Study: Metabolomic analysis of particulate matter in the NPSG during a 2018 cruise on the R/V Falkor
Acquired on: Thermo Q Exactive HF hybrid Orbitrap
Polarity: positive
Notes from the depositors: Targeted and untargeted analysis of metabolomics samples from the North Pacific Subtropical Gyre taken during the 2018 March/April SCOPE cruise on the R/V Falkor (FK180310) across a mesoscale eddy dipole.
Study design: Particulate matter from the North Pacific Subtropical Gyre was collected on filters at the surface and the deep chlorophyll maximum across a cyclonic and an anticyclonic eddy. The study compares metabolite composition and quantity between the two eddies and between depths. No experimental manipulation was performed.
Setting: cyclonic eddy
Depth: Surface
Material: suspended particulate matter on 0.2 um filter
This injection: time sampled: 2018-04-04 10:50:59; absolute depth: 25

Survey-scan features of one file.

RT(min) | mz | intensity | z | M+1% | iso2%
19.05 | 125.038 | 3.2e6 | - | - | -
19.05 | 97.992 | 3.0e6 | - | - | -
19.05 | 118.087 | 2.8e6 | 1 | 6 | -
19.05 | 74.097 | 2.7e6 | - | - | -
19.05 | 124.041 | 2.7e6 | - | - | -
19.05 | 82.014 | 9.7e5 | - | - | -
19.05 | 100.025 | 9.6e5 | - | - | -
19.05 | 151.035 | 6.4e5 | - | - | -
19.05 | 87.092 | 6.2e5 | - | - | -
19.08 | 143.048 | 5.8e5 | - | - | -
19.58 | 96.958 | 4.7e5 | - | - | -
19.63 | 122.006 | 2.7e6 | 1 | 3 | 15
19.63 | 137.984 | 7.3e5 | - | - | -
19.63 | 163.033 | 6.2e5 | 1 | 11 | 13
19.64 | 123.007 | 3.6e5 | - | - | -
19.66 | 96.958 | 4.7e5 | - | - | -
19.71 | 120.972 | 3.0e6 | 1 | 13 | 14
19.71 | 130.958 | 8.1e5 | - | - | -
19.71 | 203.956 | 6.0e5 | - | - | -
19.71 | 161.999 | 4.9e5 | - | - | -
19.72 | 272.970 | 5.4e5 | - | - | -
19.72 | 136.950 | 4.5e5 | - | - | -
19.76 | 186.944 | 6.5e6 | 1 | 11 | 14
19.76 | 202.922 | 1.8e6 | - | - | -
19.76 | 125.038 | 7.2e5 | - | - | -
19.76 | 105.043 | 4.5e5 | - | - | -
19.78 | 162.929 | 8.9e5 | - | - | -
19.78 | 227.937 | 5.4e5 | - | - | -
19.80 | 268.893 | 1.3e6 | - | - | -
19.86 | 226.936 | 3.9e6 | - | - | -
19.86 | 358.880 | 3.0e6 | - | - | -
19.86 | 252.916 | 1.0e6 | - | - | -
19.86 | 308.886 | 8.2e5 | - | - | -
19.86 | 293.909 | 5.9e5 | - | - | -
19.86 | 160.965 | 3.0e5 | - | - | -
19.86 | 372.893 | 2.8e5 | - | - | -
19.87 | 62.061 | 2.3e6 | - | - | -
19.89 | 400.870 | 2.8e5 | - | - | -
19.90 | 294.905 | 6.5e5 | - | - | -
19.92 | 424.851 | 4.7e5 | - | - | -
